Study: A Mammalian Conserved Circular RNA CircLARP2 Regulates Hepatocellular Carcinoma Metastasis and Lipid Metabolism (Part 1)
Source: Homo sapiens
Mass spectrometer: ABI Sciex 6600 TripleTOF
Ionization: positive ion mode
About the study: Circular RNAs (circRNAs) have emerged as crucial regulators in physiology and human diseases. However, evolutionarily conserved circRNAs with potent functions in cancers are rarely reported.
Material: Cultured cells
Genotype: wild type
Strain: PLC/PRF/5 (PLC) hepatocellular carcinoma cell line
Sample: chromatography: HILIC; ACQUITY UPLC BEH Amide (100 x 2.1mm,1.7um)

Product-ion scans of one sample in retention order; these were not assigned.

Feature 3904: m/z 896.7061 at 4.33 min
308.847=0.380
332.876=0.285
332.886=0.475
332.909=0.285
333.889=0.380
334.894=0.285
403.962=0.475
403.987=0.190
404.965=0.285
405.961=0.285
406.814=0.285
430.868=0.285
503.959=0.285
504.802=0.903
504.937=0.285
528.859=0.285
599.921=0.285
600.947=0.285
601.922=0.285
602.781=1.000
602.919=0.867
602.953=0.283

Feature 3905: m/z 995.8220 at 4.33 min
334.912=0.237
403.953=0.355
403.976=0.237
405.958=0.237
407.954=0.237
407.982=0.237
501.945=0.237
503.943=0.473
503.959=0.355
505.933=0.237
505.952=0.237
530.832=0.237
599.890=0.355
599.910=0.473
599.931=0.355
601.908=1.000
603.923=0.589
699.877=0.845
699.899=0.589
699.929=0.851
701.897=0.732
739.822=0.355

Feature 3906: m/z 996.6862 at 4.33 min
308.856=0.169
310.843=0.169
332.886=0.169
334.884=0.169
430.859=0.169
504.789=0.253
506.777=0.253
506.808=0.422
506.827=0.253
528.833=0.169
528.849=0.253
528.891=0.253
602.764=0.253
602.802=0.422
602.912=0.337
604.770=1.000
604.822=0.418
628.807=0.337
702.731=0.420
702.764=0.444
702.887=0.253
800.725=0.253

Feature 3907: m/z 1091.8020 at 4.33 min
332.896=0.089
334.909=0.089
403.947=0.089
403.993=0.089
405.944=0.089
405.978=0.089
430.862=0.089
501.936=0.089
501.958=0.089
503.915=0.089
503.953=0.177
528.823=0.089
530.832=0.133
599.921=0.348
599.952=0.220
601.908=0.654
626.832=0.177
628.832=0.222
697.893=0.509
699.906=1.000
797.868=0.220
895.848=0.133

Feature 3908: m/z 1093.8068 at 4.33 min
332.899=0.200
405.967=0.501
432.865=0.200
501.964=0.200
530.835=0.200
530.854=0.301
599.897=0.200
599.935=0.200
601.908=0.401
601.964=0.200
602.774=0.200
603.775=0.200
603.913=0.401
603.944=0.301
628.786=0.200
628.818=0.200
630.807=0.301
697.915=0.301
699.910=1.000
699.940=0.399
701.859=0.298
701.886=0.656

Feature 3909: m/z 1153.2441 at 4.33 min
332.881=0.250
334.879=0.250
403.970=0.250
430.868=0.250
501.936=0.250
528.826=0.500
528.862=0.500
599.900=0.250
626.807=0.500
626.839=1.000
626.863=0.250
628.775=0.250
628.797=0.250
630.849=0.250
697.911=0.500
724.813=0.250
822.728=0.250
822.756=0.250
893.822=0.250
895.798=0.250
895.869=0.250
897.670=0.250

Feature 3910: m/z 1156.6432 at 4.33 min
568.791=0.118
666.735=0.118
666.771=0.302
666.800=0.079
764.711=0.327
764.742=0.740
802.706=0.079
862.731=1.000
862.805=0.078
900.674=0.079
960.636=0.231
960.692=0.730
960.801=0.078
998.643=0.079
1058.614=0.079
1058.669=0.197
1058.706=0.079

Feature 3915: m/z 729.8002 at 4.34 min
136.936=0.171
137.939=0.085
138.941=0.171
234.919=0.616
235.928=0.171
236.920=0.427
242.006=0.171
307.973=0.171
332.899=0.579
332.914=0.171
333.900=0.256
334.879=0.425
335.893=1.000
336.877=0.256
337.894=0.256
374.837=0.171
430.859=0.171
432.883=0.171
435.870=0.256
435.899=0.171
435.955=0.171
533.844=0.171

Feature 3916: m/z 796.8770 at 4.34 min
136.931=0.060
138.936=0.060
208.010=0.180
208.020=0.060
234.911=0.240
305.996=0.240
306.997=0.180
332.873=0.120
332.896=0.240
333.894=0.180
372.834=0.120
403.979=1.000
404.956=0.381
404.979=0.593
431.869=0.120
501.948=0.180
502.915=0.238
502.925=0.238
502.963=0.321
599.931=0.120
600.899=0.180
600.964=0.120

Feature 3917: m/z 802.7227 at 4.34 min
208.010=0.175
234.909=0.175
241.993=0.896
306.001=0.262
310.830=0.175
312.833=0.175
312.850=0.175
332.889=0.175
332.904=0.175
334.879=0.175
339.953=0.175
339.987=0.262
403.959=0.350
403.981=0.262
408.800=0.175
408.831=0.175
410.811=0.175
411.042=0.435
437.932=0.262
437.947=0.500
508.791=0.262
509.032=1.000

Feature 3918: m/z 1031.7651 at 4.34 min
176.865=0.112
234.928=0.223
236.914=0.112
470.801=0.112
528.843=0.223
541.848=0.112
568.757=0.112
568.781=0.223
568.818=0.112
637.882=0.112
637.910=0.112
639.849=0.559
639.871=0.335
666.750=0.223
666.782=0.335
737.798=0.553
737.821=1.000
737.882=0.333
737.897=0.223
835.835=0.748
933.749=0.223
933.801=0.447

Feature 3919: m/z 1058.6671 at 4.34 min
332.894=0.080
372.834=0.080
470.804=0.080
528.846=0.080
568.767=0.199
626.818=0.080
666.753=0.770
702.716=0.080
764.742=1.000
862.690=0.494
862.739=0.303
960.688=0.199
960.732=0.080
